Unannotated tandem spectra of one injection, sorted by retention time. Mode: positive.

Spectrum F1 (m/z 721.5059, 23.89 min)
600.4550: 15, 635.5866: 28, 636.4437: 36, 637.3084: 29, 638.9695: 19, 639.8032: 13, 647.0243: 14, 653.9908: 14, 660.8430: 18, 661.5272: 54, 662.5016: 21, 663.5350: 53, 675.5188: 14, 677.4581: 14, 694.6727: 14, 702.5691: 48, 703.5589: 100, 704.5710: 37

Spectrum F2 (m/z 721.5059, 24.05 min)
465.3743: 15, 537.6097: 13, 595.3125: 10, 623.6188: 27, 632.6964: 9, 635.4048: 13, 636.3872: 55, 639.4739: 19, 645.5875: 10, 661.5591: 42, 663.6211: 31, 675.3041: 9, 679.9382: 12, 685.6041: 10, 691.4435: 9, 702.6326: 43, 703.6760: 100, 704.5322: 62

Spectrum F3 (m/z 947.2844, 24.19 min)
663.4344: 19, 690.8636: 24, 862.5351: 73, 863.6507: 15, 865.1116: 18, 865.7363: 16, 884.2515: 15, 886.3459: 17, 887.5613: 73, 888.3641: 17, 889.2704: 58, 889.9504: 17, 903.7031: 25, 911.2567: 22, 911.9634: 28, 928.8564: 100, 929.7227: 73, 930.7144: 33

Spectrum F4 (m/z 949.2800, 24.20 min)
649.7101: 26, 664.1630: 26, 719.9667: 22, 776.6393: 20, 806.7979: 32, 854.1133: 26, 862.9929: 30, 866.9449: 95, 881.8745: 24, 888.1752: 28, 889.8056: 23, 890.9713: 25, 891.8734: 38, 912.9658: 46, 930.6932: 80, 931.9361: 100, 932.9349: 24, 940.3528: 32

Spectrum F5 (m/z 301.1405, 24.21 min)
107.1397: 14, 138.0265: 24, 159.0399: 14, 171.1636: 16, 199.1357: 14, 213.1851: 16, 214.1609: 18, 216.8863: 17, 219.1599: 43, 240.2974: 54, 241.2564: 38, 243.2624: 54, 245.0531: 32, 255.1995: 20, 259.1844: 35, 260.0683: 30, 283.3199: 100, 284.2883: 29

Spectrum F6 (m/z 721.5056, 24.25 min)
519.4643: 13, 579.4230: 16, 623.6379: 23, 633.6241: 13, 635.0933: 14, 636.3337: 67, 637.2210: 30, 639.1926: 22, 647.5674: 19, 650.3226: 19, 653.4247: 15, 658.7608: 13, 661.5490: 65, 663.5507: 56, 685.7654: 23, 702.8204: 100, 703.7884: 99, 704.7150: 43

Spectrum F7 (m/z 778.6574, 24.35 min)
693.4081: 4, 731.5312: 10, 743.5670: 100, 760.7392: 17, 761.6200: 34, 762.6787: 3

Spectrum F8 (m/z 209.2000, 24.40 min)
149.0330: 100, 167.0403: 59, 182.2155: 12, 191.0242: 81

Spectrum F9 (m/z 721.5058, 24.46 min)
397.3858: 19, 465.4462: 16, 578.2102: 14, 594.4492: 12, 595.4668: 12, 623.4774: 18, 636.3994: 40, 637.1268: 32, 639.5464: 28, 646.5585: 12, 661.1017: 24, 661.8163: 36, 663.2583: 57, 663.9991: 30, 689.7197: 16, 702.6833: 63, 703.6968: 100, 704.6765: 51

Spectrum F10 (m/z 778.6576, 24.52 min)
128.9540: 19, 167.1364: 14, 214.7533: 17, 221.0486: 39, 227.0186: 15, 237.0430: 100, 239.0580: 73, 243.0205: 18, 253.0388: 86, 255.0545: 41, 261.0571: 14, 271.0493: 51, 349.8291: 13, 356.8780: 15, 374.7536: 14, 675.5051: 46, 693.5010: 30, 719.7922: 17

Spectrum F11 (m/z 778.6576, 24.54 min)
693.3998: 4, 720.6312: 2, 731.7281: 5, 743.6008: 100, 760.6783: 16, 761.6401: 35, 762.6547: 3

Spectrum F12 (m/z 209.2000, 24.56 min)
139.1023: 7, 149.0327: 100, 149.8687: 2, 167.0597: 46, 191.0828: 58

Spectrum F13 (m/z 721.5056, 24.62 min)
397.2708: 43, 445.4168: 10, 464.4615: 18, 576.4850: 15, 580.3270: 18, 581.5293: 18, 594.5502: 31, 636.2188: 65, 637.1525: 28, 639.5540: 37, 648.9412: 11, 661.4228: 38, 662.5132: 10, 663.5852: 70, 698.1315: 10, 702.7658: 100, 703.7099: 97, 704.6255: 36

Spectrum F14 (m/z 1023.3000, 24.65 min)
570.4039: 28, 745.2114: 24, 863.7985: 40, 891.9039: 40, 907.5834: 47, 935.9796: 67, 938.7216: 53, 941.9110: 28, 956.0015: 25, 960.2158: 44, 963.5073: 55, 965.7935: 62, 977.0756: 25, 987.1959: 27, 1005.0663: 96, 1005.8488: 100, 1006.7957: 36, 1017.4700: 72

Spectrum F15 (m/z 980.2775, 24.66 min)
147.0653: 10, 149.0448: 82, 167.0554: 13, 207.0323: 14, 221.0844: 100, 225.0427: 61, 239.0949: 36, 266.9987: 13, 281.0509: 96, 285.0103: 34, 299.0616: 93, 341.0179: 84, 344.9770: 23, 355.0695: 96, 359.0283: 87, 400.9851: 15, 415.0367: 58, 429.0893: 26

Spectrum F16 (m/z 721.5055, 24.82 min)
104.1078: 67, 112.0751: 71, 124.0293: 84, 128.9530: 99, 256.2384: 86, 308.7886: 88, 363.1516: 100, 401.1328: 76, 601.2672: 92

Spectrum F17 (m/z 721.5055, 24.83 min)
397.3224: 31, 577.5823: 23, 579.4658: 32, 594.5248: 32, 595.4542: 22, 623.6405: 24, 634.6342: 32, 636.0844: 80, 637.0191: 34, 660.6116: 20, 661.5686: 52, 662.8434: 29, 663.6808: 92, 685.7452: 30, 686.5989: 28, 702.6725: 100, 703.6273: 97, 704.5906: 60

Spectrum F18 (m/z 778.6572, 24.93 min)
592.6391: 2, 693.3518: 3, 720.7402: 2, 731.6798: 6, 743.5627: 100, 760.6340: 16, 761.5806: 34, 762.8791: 3

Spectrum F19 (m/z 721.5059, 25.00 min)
397.2993: 17, 435.3621: 15, 465.4688: 20, 577.6348: 29, 594.5670: 16, 595.4496: 16, 617.3038: 15, 623.5009: 23, 636.3308: 68, 637.2437: 21, 639.4694: 23, 660.8319: 23, 662.9513: 18, 663.5688: 82, 693.3412: 15, 702.6385: 65, 703.5875: 100, 704.7191: 71

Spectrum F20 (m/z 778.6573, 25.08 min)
128.9538: 13, 169.1683: 16, 184.1697: 23, 187.1809: 31, 209.0107: 20, 221.0475: 41, 225.0066: 18, 227.0215: 16, 237.0431: 100, 239.0591: 90, 243.0157: 16, 253.0381: 61, 255.0549: 18, 267.0345: 12, 271.0485: 62, 289.3242: 14, 325.1786: 12, 667.6213: 13

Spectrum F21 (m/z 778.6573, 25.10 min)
731.5552: 7, 742.9529: 11, 743.6077: 100, 760.5629: 12, 761.5361: 41, 762.3342: 5, 763.4653: 3

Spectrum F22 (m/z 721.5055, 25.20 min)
397.4244: 21, 437.3772: 7, 577.6411: 8, 593.2185: 7, 595.4316: 11, 611.9931: 7, 634.7022: 9, 636.2089: 61, 639.3082: 14, 645.6097: 9, 660.9272: 8, 661.7476: 8, 663.6099: 21, 675.7271: 7, 686.7463: 9, 702.7881: 73, 703.7547: 100, 704.7135: 16

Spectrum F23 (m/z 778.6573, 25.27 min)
128.9518: 13, 132.8726: 11, 144.8605: 12, 214.8349: 12, 221.0481: 52, 225.0055: 18, 237.0432: 100, 239.0583: 95, 243.0161: 17, 253.0378: 78, 255.0525: 41, 271.0480: 55, 318.6795: 12, 355.8428: 13, 491.3381: 17, 657.7038: 15, 675.5081: 19, 760.5604: 18

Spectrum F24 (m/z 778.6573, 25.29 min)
731.5092: 8, 742.9799: 9, 743.6111: 100, 760.6589: 14, 761.5930: 39, 762.8203: 3

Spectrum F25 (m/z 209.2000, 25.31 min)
139.1693: 15, 148.9794: 100, 167.0347: 67, 182.2289: 11, 190.9995: 99

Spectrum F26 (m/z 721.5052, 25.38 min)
189.0474: 5, 246.9710: 5, 379.4541: 5, 397.2741: 100, 447.4044: 6, 494.4550: 7, 512.8050: 6, 570.0320: 5

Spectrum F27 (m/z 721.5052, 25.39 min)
397.2822: 100, 464.3994: 4, 492.4040: 4, 594.2955: 3, 595.4541: 7, 623.8330: 3, 633.5897: 3, 636.3755: 14, 637.2357: 5, 639.3740: 9, 645.5921: 3, 661.4510: 7, 663.3391: 15, 685.6951: 4, 702.7490: 17, 703.8276: 37, 704.7839: 5, 706.4329: 3

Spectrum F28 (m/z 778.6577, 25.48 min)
128.9527: 13, 136.9958: 8, 209.0118: 17, 221.0476: 37, 225.0060: 23, 227.0218: 16, 237.0428: 100, 239.0588: 67, 243.0162: 18, 253.0379: 56, 255.0534: 34, 267.0598: 9, 271.0489: 42, 293.7244: 9, 393.0883: 9, 449.9205: 9, 454.9235: 10, 515.4400: 10

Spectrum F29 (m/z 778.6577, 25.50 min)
693.4855: 2, 731.6823: 7, 743.5457: 100, 744.2361: 3, 760.6255: 12, 761.5863: 37, 762.7603: 3, 764.3076: 2

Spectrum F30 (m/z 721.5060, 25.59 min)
387.1542: 7, 397.2236: 100, 551.2490: 8, 595.2897: 36, 606.1906: 9, 635.0296: 12, 636.2028: 49, 637.0688: 19, 639.3419: 16, 660.8737: 11, 661.6808: 12, 662.9005: 20, 663.6185: 19, 664.3293: 9, 685.6300: 10, 702.7151: 35, 703.5864: 41, 704.5504: 32

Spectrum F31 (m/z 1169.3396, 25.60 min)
919.7928: 14, 981.1218: 11, 999.3661: 14, 1039.4944: 14, 1042.9548: 9, 1083.1582: 11, 1086.8041: 12, 1089.2301: 10, 1090.1105: 10, 1111.0483: 27, 1111.8905: 9, 1112.8724: 9, 1113.7384: 11, 1125.5406: 13, 1153.0204: 100, 1153.9044: 60, 1155.1570: 14, 1162.6956: 15

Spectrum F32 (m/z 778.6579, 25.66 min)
116.1063: 8, 128.9531: 14, 155.8418: 10, 165.9402: 9, 209.0126: 16, 221.0471: 30, 227.0227: 12, 237.0428: 100, 239.0582: 73, 253.0381: 49, 255.0541: 29, 271.0483: 45, 312.2047: 9, 449.0702: 8, 468.7187: 8, 492.1514: 9, 597.7946: 10, 693.3390: 11

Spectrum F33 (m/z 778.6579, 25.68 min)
507.4454: 2, 693.4409: 2, 731.6097: 8, 743.6035: 100, 760.7241: 15, 761.6454: 36, 762.7162: 3, 763.7451: 2

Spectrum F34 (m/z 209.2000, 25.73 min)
139.1184: 8, 149.0663: 100, 167.0050: 53, 168.1050: 4, 182.2316: 8, 191.0270: 80

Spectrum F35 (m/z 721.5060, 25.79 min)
397.2252: 96, 469.2971: 14, 595.3213: 69, 604.7590: 11, 623.6108: 14, 635.2007: 24, 636.4281: 20, 637.0861: 13, 639.2365: 21, 647.6080: 12, 661.5627: 27, 662.5794: 20, 663.5134: 33, 677.6944: 13, 685.3179: 12, 702.7092: 47, 703.6636: 100, 704.6558: 27

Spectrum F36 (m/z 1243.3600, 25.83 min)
1001.8898: 7, 1014.9266: 4, 1022.2731: 4, 1055.1667: 5, 1097.6968: 4, 1111.9441: 8, 1127.5972: 8, 1130.0223: 4, 1155.4186: 5, 1158.5132: 6, 1183.0159: 7, 1185.0728: 7, 1186.0737: 4, 1198.1348: 8, 1201.5508: 4, 1225.0775: 100, 1226.0737: 58, 1226.9585: 6

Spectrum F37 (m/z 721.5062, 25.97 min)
397.3471: 33, 469.3450: 15, 492.3551: 7, 579.1010: 5, 595.3289: 100, 596.3400: 9, 623.4730: 5, 633.6658: 6, 636.4823: 16, 660.9819: 10, 661.7150: 9, 662.7796: 7, 663.5046: 21, 664.5999: 8, 686.0125: 6, 703.0084: 42, 703.8412: 31, 704.7100: 6

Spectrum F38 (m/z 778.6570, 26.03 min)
507.5300: 5, 521.5721: 3, 535.5500: 2, 731.5970: 7, 743.6121: 100, 760.8588: 13, 761.6758: 31, 762.7870: 3, 778.6628: 8

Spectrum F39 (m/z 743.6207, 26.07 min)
236.9824: 18, 252.9659: 13, 461.2189: 35, 473.3826: 76, 479.2875: 33, 487.2992: 11, 489.2590: 58, 491.2490: 58, 507.2553: 35, 515.4746: 38, 517.4601: 13, 543.4617: 28, 683.3401: 11, 701.5023: 34, 708.5728: 11, 713.4653: 36, 725.5790: 100, 731.5548: 32

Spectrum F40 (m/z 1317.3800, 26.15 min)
927.2697: 21, 938.5723: 19, 1092.1940: 21, 1103.9812: 23, 1143.3368: 26, 1153.4297: 24, 1199.2429: 33, 1203.1378: 20, 1218.1389: 19, 1232.0890: 39, 1234.8778: 35, 1242.3088: 25, 1256.0658: 19, 1258.7085: 28, 1278.7573: 25, 1281.6676: 64, 1299.0568: 100, 1300.1226: 97

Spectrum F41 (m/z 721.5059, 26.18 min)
397.2727: 12, 469.1832: 10, 574.5751: 5, 595.4035: 100, 623.5275: 5, 633.7094: 5, 636.3258: 18, 636.9853: 6, 639.2424: 4, 640.0930: 5, 660.6014: 6, 661.5105: 11, 662.7281: 6, 663.5348: 17, 703.0023: 33, 703.7866: 37, 704.7296: 11, 712.2030: 5

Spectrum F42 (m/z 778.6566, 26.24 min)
507.4793: 10, 521.4148: 3, 535.4720: 5, 731.5657: 7, 743.6026: 100, 760.6758: 11, 761.6246: 33, 762.9524: 2

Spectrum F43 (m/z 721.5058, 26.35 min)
397.3867: 43, 411.3653: 9, 469.3267: 29, 545.7272: 9, 574.4135: 13, 589.6505: 10, 594.8145: 10, 595.4926: 100, 633.6115: 10, 636.4749: 67, 639.3750: 13, 661.5109: 50, 663.6809: 30, 664.6215: 10, 677.2634: 14, 702.7683: 43, 703.6944: 88, 704.6118: 19

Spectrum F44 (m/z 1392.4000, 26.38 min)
410.1650: 16, 598.7161: 12, 1210.5950: 12, 1220.7050: 18, 1222.2877: 14, 1260.7004: 17, 1286.7695: 11, 1288.2386: 12, 1290.3186: 15, 1307.5470: 22, 1327.3533: 18, 1332.2180: 42, 1333.3644: 13, 1334.3978: 29, 1340.1758: 11, 1349.0386: 15, 1374.0853: 48, 1375.0747: 100

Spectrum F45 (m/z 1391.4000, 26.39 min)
1089.1814: 19, 1232.3063: 13, 1264.1260: 17, 1274.7794: 14, 1288.4828: 21, 1296.3192: 15, 1306.4677: 37, 1309.4299: 14, 1317.3982: 13, 1326.2761: 27, 1330.3231: 15, 1331.5859: 59, 1344.1990: 24, 1355.2532: 14, 1356.8142: 14, 1361.7498: 13, 1373.4178: 85, 1374.3085: 100

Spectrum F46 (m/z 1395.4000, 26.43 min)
810.9171: 16, 1143.8190: 100, 1149.1462: 16, 1153.0986: 14, 1160.1134: 15, 1183.7783: 14, 1200.6165: 24, 1205.6219: 15, 1276.2900: 18, 1310.2230: 86, 1321.3220: 16, 1326.7731: 19, 1329.2469: 16, 1335.4060: 54, 1337.7881: 14, 1359.7568: 27, 1376.7245: 50, 1377.5010: 90

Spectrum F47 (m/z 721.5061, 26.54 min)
397.3580: 34, 469.1768: 18, 577.0945: 13, 579.1080: 17, 595.3549: 97, 634.3904: 13, 636.4183: 79, 637.0719: 26, 639.3441: 19, 653.1447: 13, 660.8395: 25, 661.6293: 25, 662.6884: 14, 663.5965: 59, 685.0352: 20, 702.8784: 59, 703.7440: 100, 704.7617: 18

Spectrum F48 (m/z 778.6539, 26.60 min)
481.4041: 3, 493.4218: 4, 507.3923: 22, 519.4739: 3, 521.4492: 10, 533.5265: 2, 535.4357: 11, 731.5901: 6, 743.5386: 100, 760.7494: 17, 761.6216: 35, 762.9705: 2, 778.6577: 8

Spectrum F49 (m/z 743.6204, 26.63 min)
146.8412: 3, 180.9795: 5, 193.0174: 11, 196.9745: 5, 209.0116: 43, 211.0270: 14, 214.9880: 4, 221.0481: 48, 225.0067: 28, 227.0220: 31, 237.0429: 100, 239.0586: 91, 243.0175: 21, 253.0379: 75, 255.0532: 36, 271.0483: 59, 400.1476: 3, 685.4381: 4

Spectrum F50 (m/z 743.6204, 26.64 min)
221.1359: 7, 235.0217: 8, 236.9529: 16, 253.0336: 13, 461.3105: 26, 473.2934: 93, 477.3019: 13, 479.3047: 35, 489.3363: 39, 491.2884: 64, 495.4044: 5, 507.2763: 30, 683.4130: 9, 685.5562: 11, 701.5363: 15, 713.5880: 26, 725.5142: 100, 731.5516: 27

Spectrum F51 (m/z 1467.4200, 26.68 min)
396.8588: 29, 454.1888: 17, 969.7614: 18, 1125.1665: 18, 1169.0560: 19, 1281.5264: 37, 1295.7361: 26, 1322.2966: 44, 1380.6448: 14, 1407.3611: 11, 1408.0399: 19, 1409.2672: 66, 1413.8772: 26, 1421.9283: 44, 1424.8616: 48, 1449.3342: 100, 1450.1908: 25, 1451.4510: 34

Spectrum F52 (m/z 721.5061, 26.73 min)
397.3124: 56, 477.2911: 12, 595.2931: 37, 605.8596: 12, 606.8970: 12, 635.6372: 13, 636.3553: 58, 637.2784: 41, 638.9633: 15, 660.0522: 13, 660.7130: 14, 661.5592: 25, 663.4802: 71, 685.6626: 13, 702.9323: 62, 703.7449: 100, 704.4468: 21, 705.0760: 24

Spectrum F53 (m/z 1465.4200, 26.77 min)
1011.0364: 14, 1135.3864: 17, 1137.2627: 11, 1188.1119: 10, 1226.2219: 13, 1263.1152: 12, 1383.5083: 24, 1391.3928: 32, 1401.1954: 12, 1405.5216: 13, 1407.4474: 24, 1411.2791: 17, 1418.3262: 11, 1419.5649: 21, 1431.0089: 13, 1435.4125: 20, 1447.3950: 100, 1448.3367: 23

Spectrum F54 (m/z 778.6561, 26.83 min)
507.4564: 7, 521.5171: 4, 535.4623: 4, 731.5271: 6, 743.5457: 100, 760.7823: 13, 761.6007: 32, 762.7363: 3

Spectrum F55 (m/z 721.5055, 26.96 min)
397.2740: 22, 468.3521: 13, 469.1952: 16, 595.4701: 48, 602.8951: 11, 623.6058: 11, 636.3395: 30, 637.1286: 19, 639.3896: 12, 660.8300: 22, 661.5886: 32, 663.0560: 23, 663.6729: 22, 675.4545: 27, 702.6572: 60, 703.6814: 100, 704.5743: 32, 711.6217: 11

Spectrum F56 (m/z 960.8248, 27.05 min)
226.9860: 21, 229.0013: 17, 239.0222: 29, 243.0173: 25, 244.9966: 17, 255.0172: 41, 257.0332: 16, 273.0277: 17, 421.2253: 24, 437.2203: 18, 439.2362: 100, 491.3033: 30, 505.3196: 16, 507.2989: 16, 655.4960: 19, 673.5068: 28, 691.5181: 79, 943.7979: 17

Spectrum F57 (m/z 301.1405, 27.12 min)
118.9604: 7, 132.9571: 7, 145.1211: 8, 171.0429: 16, 214.1972: 3, 215.8861: 13, 218.9489: 6, 231.2576: 15, 240.2999: 19, 241.2049: 4, 242.0809: 26, 245.0716: 100, 257.2484: 23, 259.2797: 21, 259.9998: 19, 269.1667: 7, 273.2369: 6, 283.1346: 97

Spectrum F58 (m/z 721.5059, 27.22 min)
397.2183: 38, 533.3151: 17, 595.3503: 45, 606.5013: 16, 633.5443: 15, 636.2054: 39, 637.1489: 14, 639.6013: 16, 660.8177: 36, 661.6583: 34, 663.5336: 51, 664.5860: 16, 677.2423: 12, 678.5088: 14, 685.7531: 14, 702.7742: 68, 703.6270: 100, 704.6421: 47

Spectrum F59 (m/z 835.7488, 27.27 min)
535.5220: 27, 536.5153: 52, 537.5915: 9, 538.5441: 12, 549.6349: 19, 550.5105: 32, 561.5405: 10, 562.5544: 21, 563.5807: 54, 564.5392: 100, 576.6089: 23, 577.7095: 11, 578.5692: 14, 590.5363: 9, 745.6345: 12, 775.5496: 9, 817.8234: 8, 818.8559: 15

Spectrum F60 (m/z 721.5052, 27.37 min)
397.3832: 23, 413.0378: 18, 464.3255: 19, 587.0874: 17, 591.4132: 22, 595.3811: 59, 612.6911: 19, 633.2628: 23, 636.2964: 51, 637.0016: 33, 638.9504: 23, 661.5253: 40, 663.5087: 69, 685.6368: 24, 702.7269: 75, 703.6629: 100, 704.5342: 31, 713.1862: 22

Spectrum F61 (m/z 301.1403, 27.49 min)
143.0259: 48, 160.1884: 36, 175.1847: 28, 204.8327: 27, 214.1731: 24, 215.1919: 9, 219.2557: 17, 234.1750: 19, 243.0910: 42, 255.2862: 100, 268.3106: 45, 283.3310: 45

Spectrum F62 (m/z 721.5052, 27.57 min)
388.1019: 12, 397.3519: 38, 509.4745: 13, 511.6017: 10, 552.4456: 11, 595.2309: 55, 623.7823: 12, 633.4785: 14, 636.3636: 56, 639.3091: 14, 658.2833: 12, 661.6039: 40, 663.3708: 51, 664.0767: 27, 675.5481: 20, 677.5195: 12, 702.8239: 77, 703.8475: 100

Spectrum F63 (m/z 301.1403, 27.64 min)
120.9075: 5, 124.8397: 6, 145.0851: 7, 186.2123: 8, 187.1211: 16, 194.7789: 16, 216.1770: 12, 219.0963: 7, 240.2143: 30, 241.1214: 17, 243.1806: 25, 244.1473: 13, 245.1169: 30, 255.2201: 4, 273.2624: 15, 283.1591: 100, 284.2033: 68

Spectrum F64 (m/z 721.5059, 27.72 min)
397.3112: 43, 465.4716: 16, 595.2485: 39, 603.3084: 21, 606.4274: 15, 623.5842: 20, 636.2137: 50, 637.1393: 15, 639.5953: 15, 645.0999: 15, 660.8566: 36, 661.6042: 33, 662.5597: 20, 663.5742: 56, 675.5699: 22, 702.7464: 72, 703.7517: 100, 704.6216: 30

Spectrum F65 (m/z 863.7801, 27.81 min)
563.4871: 53, 564.4705: 100, 565.5497: 7, 566.5325: 8, 575.5161: 9, 576.6086: 26, 577.5250: 16, 578.4813: 31, 589.5798: 10, 590.4918: 14, 591.5086: 29, 592.5067: 66, 603.5624: 12, 604.5131: 37, 606.6396: 7, 805.6652: 7, 845.6801: 6, 846.7271: 30

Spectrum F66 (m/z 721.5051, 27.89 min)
397.3682: 58, 464.3874: 19, 533.4837: 18, 595.3094: 81, 605.4227: 35, 633.3249: 19, 636.0814: 36, 636.8643: 20, 640.1859: 17, 660.6959: 48, 661.5071: 49, 662.6941: 19, 663.6007: 58, 677.5061: 41, 693.6541: 22, 702.8249: 99, 703.6284: 100, 704.5931: 24

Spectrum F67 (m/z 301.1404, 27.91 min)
107.8941: 8, 153.1726: 12, 155.0883: 20, 171.0256: 10, 173.1849: 33, 176.1913: 12, 199.0172: 12, 213.1862: 10, 216.0909: 22, 219.0495: 19, 227.0864: 22, 229.2622: 23, 239.0706: 23, 241.0497: 29, 244.9901: 50, 255.2888: 21, 283.2148: 100, 284.1815: 52

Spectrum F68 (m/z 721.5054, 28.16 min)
394.2728: 23, 397.2173: 29, 479.4036: 16, 493.4942: 18, 537.4771: 15, 553.7794: 21, 595.4131: 76, 603.1123: 17, 623.4996: 19, 636.2689: 23, 639.5939: 23, 645.0010: 24, 661.5102: 65, 663.0204: 53, 663.6987: 25, 702.7579: 72, 703.5768: 100, 704.4353: 61

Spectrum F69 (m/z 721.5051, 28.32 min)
397.2498: 26, 477.5412: 13, 493.1574: 13, 520.6251: 11, 535.1698: 13, 537.5143: 11, 595.4762: 16, 624.4797: 13, 636.1710: 74, 637.1871: 34, 653.2886: 22, 661.3176: 28, 662.3775: 25, 663.5917: 38, 690.8783: 13, 702.8152: 39, 703.7192: 100, 704.6322: 19

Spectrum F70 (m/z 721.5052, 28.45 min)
341.3098: 22, 397.3337: 42, 585.3762: 21, 603.3388: 23, 605.9893: 46, 619.4096: 22, 633.5715: 28, 636.2994: 99, 637.2679: 29, 639.0981: 27, 650.6621: 21, 661.4690: 61, 663.4462: 100, 677.5347: 36, 678.3800: 22, 702.6352: 85, 703.6969: 71, 704.6312: 32

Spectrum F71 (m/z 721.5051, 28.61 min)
397.4305: 45, 568.7887: 12, 593.2784: 15, 595.4066: 30, 617.6344: 10, 623.6324: 10, 636.3326: 54, 637.3131: 16, 639.0710: 53, 660.9847: 23, 662.4492: 13, 663.5925: 93, 664.6917: 16, 694.7376: 14, 702.7168: 47, 703.6714: 100, 704.6075: 14, 705.4406: 11

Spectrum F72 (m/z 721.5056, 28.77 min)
575.4042: 4, 581.4319: 6, 595.4008: 7, 633.2952: 8, 636.2197: 24, 637.3015: 8, 638.4329: 6, 639.3724: 10, 640.3597: 4, 645.4295: 7, 653.2830: 4, 661.5202: 6, 663.2745: 28, 675.8336: 8, 702.8314: 13, 703.7427: 11, 704.6190: 5, 721.5117: 100

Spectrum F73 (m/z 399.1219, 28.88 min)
129.1667: 4, 199.0186: 19, 213.1184: 18, 225.1496: 4, 255.2202: 17, 267.2126: 6, 269.2117: 4, 299.1692: 100, 313.7922: 6, 317.3692: 5, 325.1749: 4, 339.0945: 15, 341.1674: 13, 353.4388: 10, 363.1125: 4, 380.2890: 7, 381.2339: 24, 382.2474: 6

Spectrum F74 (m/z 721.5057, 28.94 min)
397.3171: 47, 531.1157: 23, 533.4689: 30, 534.5698: 26, 572.2756: 33, 595.2963: 52, 623.4007: 32, 636.4895: 94, 637.2941: 26, 639.1715: 59, 640.1834: 30, 653.0794: 26, 661.3198: 100, 662.7292: 24, 663.6255: 74, 676.8552: 46, 703.0604: 89, 703.8296: 29

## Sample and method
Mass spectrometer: LTQ Velos ETD
Study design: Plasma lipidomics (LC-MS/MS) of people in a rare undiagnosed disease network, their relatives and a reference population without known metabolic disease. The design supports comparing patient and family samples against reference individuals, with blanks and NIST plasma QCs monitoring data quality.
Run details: method: LC-MS/MS lipidomics positive mode; run type: blank
Data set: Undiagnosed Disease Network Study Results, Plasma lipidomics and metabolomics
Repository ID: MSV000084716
